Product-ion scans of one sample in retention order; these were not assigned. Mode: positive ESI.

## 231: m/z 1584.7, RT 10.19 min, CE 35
tall (>25%) | 1395.7 / 1396.6 / 1489.5 / 1490.7
medium (5-25%) | 1301.7 / 1323.6 / 1324.4 / 1334.8 / 1413.4 / 1414.3 / 1419.2 / 1471.0 / 1472.7 / 1488.4 / 1508.8 / 1537.9
short (<5%) | 1263.0 / 1375.6 / 1464.8 / 1469.5

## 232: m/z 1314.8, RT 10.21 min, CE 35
tall (>25%) | 1125.8 / 1126.7 / 1220.2 / 1220.9
medium (5-25%) | 960.8 / 1054.8 / 1069.0 / 1144.4 / 1199.6 / 1200.6 / 1218.5 / 1236.8 / 1238.0 / 1238.8
short (<5%) | 957.0 / 1032.8 / 1081.4 / 1106.6 / 1127.4 / 1145.6 / 1239.9 / 1295.8

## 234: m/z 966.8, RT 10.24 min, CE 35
tall (>25%) | 872.8
medium (5-25%) | 778.9 / 834.9 / 836.7 / 852.9 / 854.7 / 930.7
short (<5%) | 948.3

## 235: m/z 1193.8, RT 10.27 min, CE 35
tall (>25%) | 933.7 / 995.5 / 1005.2 / 1078.9 / 1082.7 / 1096.6 / 1097.6 / 1098.9 / 1099.9 / 1118.1 / 1134.4 / 1138.2 / 1165.8 / 1175.3
medium (5-25%) | 898.6 / 986.0 / 1000.4 / 1009.9 / 1041.8 / 1149.7 / 1173.2 / 1185.9

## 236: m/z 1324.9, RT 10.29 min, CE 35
tall (>25%) | 1136.6 / 1230.7
medium (5-25%) | 971.0 / 1064.8 / 1248.5 / 1249.7

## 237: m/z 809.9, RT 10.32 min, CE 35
tall (>25%) | 791.9 / 792.8
medium (5-25%) | 809.8

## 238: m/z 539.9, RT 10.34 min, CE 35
tall (>25%) | 522.8
medium (5-25%) | 446.0

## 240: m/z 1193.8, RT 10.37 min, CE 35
tall (>25%) | 767.9 / 861.0 / 929.2 / 952.0 / 1079.0 / 1098.3 / 1099.2 / 1099.9 / 1104.6 / 1134.3
medium (5-25%) | 675.9 / 839.9 / 858.0 / 932.9 / 943.6 / 1005.1 / 1015.4 / 1042.6 / 1062.6 / 1080.1 / 1095.2 / 1152.6

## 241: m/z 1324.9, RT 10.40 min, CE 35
tall (>25%) | 1230.7
medium (5-25%) | 1064.8 / 1136.7 / 1248.8
short (<5%) | 970.9

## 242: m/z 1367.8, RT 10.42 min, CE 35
tall (>25%) | 1272.7 / 1273.8
medium (5-25%) | 1106.6 / 1178.6 / 1179.9 / 1196.9 / 1252.7 / 1290.1 / 1291.4

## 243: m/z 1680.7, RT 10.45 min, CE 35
tall (>25%) | 1491.5 / 1492.6 / 1566.7 / 1585.1 / 1586.5
medium (5-25%) | 1326.5 / 1419.4 / 1433.6 / 1439.2 / 1472.1 / 1508.6 / 1512.9 / 1544.6 / 1588.7 / 1600.8 / 1603.4 / 1604.9 / 1616.5 / 1643.5
short (<5%) | 1396.9 / 1513.6

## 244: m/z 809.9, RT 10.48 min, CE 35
tall (>25%) | 792.0 / 792.9
medium (5-25%) | 791.4 / 809.8

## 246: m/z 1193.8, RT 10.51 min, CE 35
tall (>25%) | 932.7 / 934.0 / 1098.9 / 1099.7 / 1116.9 / 1117.8 / 1134.7 / 1174.7 / 1175.7
medium (5-25%) | 713.0 / 861.7 / 869.0 / 913.1 / 932.0 / 950.6 / 988.2 / 1023.0 / 1037.2 / 1056.5 / 1080.1 / 1137.3 / 1193.4

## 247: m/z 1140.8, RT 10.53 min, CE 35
tall (>25%) | 971.1 / 975.1 / 990.8 / 1008.5 / 1027.0 / 1045.8 / 1046.8 / 1086.9
medium (5-25%) | 718.8 / 915.0 / 935.2 / 954.7 / 969.9 / 992.6 / 1010.8 / 1044.8 / 1064.2 / 1064.9 / 1065.8 / 1104.5 / 1105.1 / 1123.5

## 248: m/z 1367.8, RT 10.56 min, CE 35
tall (>25%) | 1272.6 / 1273.8
medium (5-25%) | 1012.7 / 1106.7 / 1178.9 / 1252.7 / 1253.4 / 1291.2
short (<5%) | 1084.9 / 1290.0

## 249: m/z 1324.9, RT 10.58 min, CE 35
tall (>25%) | 1230.8
medium (5-25%) | 1064.9 / 1136.8 / 1230.2 / 1248.4 / 1249.0
short (<5%) | 1154.7 / 1247.5 / 1250.0 / 1266.6

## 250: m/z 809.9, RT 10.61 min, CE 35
tall (>25%) | 792.0 / 792.9
medium (5-25%) | 809.9

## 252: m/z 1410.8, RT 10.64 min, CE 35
tall (>25%) | 1222.8 / 1316.5
medium (5-25%) | 1094.4 / 1202.6 / 1221.9 / 1240.3 / 1241.5 / 1278.1 / 1295.0 / 1295.6 / 1317.1 / 1333.5 / 1351.8
short (<5%) | 1057.2 / 1150.7 / 1334.6

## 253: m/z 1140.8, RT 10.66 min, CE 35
tall (>25%) | 990.7 / 1008.7 / 1046.9 / 1086.8 / 1104.8
medium (5-25%) | 864.9 / 881.1 / 970.7 / 974.4 / 992.7 / 1010.4 / 1026.4 / 1057.7 / 1063.8 / 1064.8 / 1122.5 / 1123.2 / 1138.6
short (<5%) | 952.7 / 982.7 / 1076.6

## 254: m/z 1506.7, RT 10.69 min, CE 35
tall (>25%) | 1412.6
medium (5-25%) | 1151.9 / 1225.3 / 1277.9 / 1298.9 / 1318.8 / 1336.0 / 1349.4 / 1373.5 / 1391.8 / 1392.7 / 1396.7 / 1410.9 / 1411.6 / 1430.3 / 1431.5 / 1448.3 / 1487.8
short (<5%) | 1318.0 / 1395.9

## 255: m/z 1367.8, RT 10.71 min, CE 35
tall (>25%) | 1272.7
medium (5-25%) | 1158.8 / 1178.8 / 1180.0 / 1197.2 / 1253.0 / 1272.0 / 1273.7 / 1290.4 / 1291.2
short (<5%) | 1106.8 / 1200.8

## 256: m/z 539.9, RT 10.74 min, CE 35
tall (>25%) | 523.0
medium (5-25%) | 445.9 / 522.4

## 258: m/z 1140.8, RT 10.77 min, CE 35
tall (>25%) | 990.8 / 1046.6 / 1104.4
medium (5-25%) | 786.6 / 859.1 / 953.0 / 992.1 / 1008.4 / 1009.0 / 1010.7 / 1025.5 / 1026.4 / 1028.5 / 1064.3 / 1086.9 / 1093.7 / 1105.4 / 1106.1
short (<5%) | 993.0 / 1047.3

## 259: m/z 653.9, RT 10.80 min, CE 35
tall (>25%) | 539.4 / 540.0 / 559.0 / 595.9
medium (5-25%) | 411.7 / 416.8 / 432.8 / 460.1 / 471.0 / 505.1 / 506.0 / 522.9 / 540.9 / 560.1 / 594.8 / 632.8 / 635.0 / 636.8 / 641.0 / 650.9

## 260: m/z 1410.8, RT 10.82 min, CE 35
tall (>25%) | 1056.8 / 1150.7 / 1296.2 / 1315.6 / 1316.3 / 1316.9 / 1334.7 / 1370.9
medium (5-25%) | 832.8 / 1030.9 / 1055.0 / 1096.9 / 1130.7 / 1149.4 / 1186.7 / 1221.7 / 1222.7 / 1237.7 / 1240.9 / 1296.8 / 1313.5 / 1352.3

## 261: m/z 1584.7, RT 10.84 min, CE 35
tall (>25%) | 1396.6 / 1489.6 / 1490.8
medium (5-25%) | 1169.3 / 1220.9 / 1303.2 / 1312.5 / 1324.6 / 1342.4 / 1376.7 / 1395.4 / 1399.9 / 1418.6 / 1420.1 / 1469.5 / 1506.9 / 1566.6
short (<5%) | 1320.8 / 1413.4 / 1415.1

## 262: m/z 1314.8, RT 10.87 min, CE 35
tall (>25%) | 1219.8 / 1220.8 / 1238.8
medium (5-25%) | 978.8 / 1049.6 / 1054.8 / 1071.7 / 1126.2 / 1126.9 / 1166.0 / 1199.7 / 1200.4 / 1236.5 / 1238.1 / 1294.4
short (<5%) | 1129.1 / 1144.0 / 1144.6

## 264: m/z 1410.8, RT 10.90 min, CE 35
tall (>25%) | 1222.2 / 1316.0 / 1316.7
medium (5-25%) | 981.9 / 1038.9 / 1056.6 / 1058.2 / 1074.8 / 1076.8 / 1086.1 / 1128.5 / 1150.9 / 1168.3 / 1169.8 / 1244.7 / 1262.0 / 1296.1 / 1296.7 / 1315.1 / 1334.1 / 1391.1
short (<5%) | 1242.4

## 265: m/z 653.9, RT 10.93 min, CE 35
tall (>25%) | 523.0 / 540.0 / 556.3 / 559.0
medium (5-25%) | 394.1 / 399.7 / 417.2 / 428.5 / 483.5 / 493.0 / 530.9 / 538.9 / 541.1 / 557.8 / 560.0 / 576.8 / 613.7 / 635.6 / 638.5
short (<5%) | 393.0 / 471.1 / 500.6

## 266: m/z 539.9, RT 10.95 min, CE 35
tall (>25%) | 523.0
medium (5-25%) | 445.8 / 522.3
short (<5%) | 540.0

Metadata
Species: Homo sapiens
Acquired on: Thermo LTQ XL
Preparation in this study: Sweat pooled, frozen, lyophilized; SDS-PAGE in 2 gels (175 ug peptides or 2 ug protein), slices excised, in-gel digested, reversed-phase nanoLC-MS/MS (Easy-Spray PepMap) on LTQ XL.
Sample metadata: method: gel loaded with 2ug_Protein; fraction: gel slice L; treatment: exercise on treadmill; material: sweat
Title: The in-gel proteomic characterization of exercise-induced sweat - (part III)
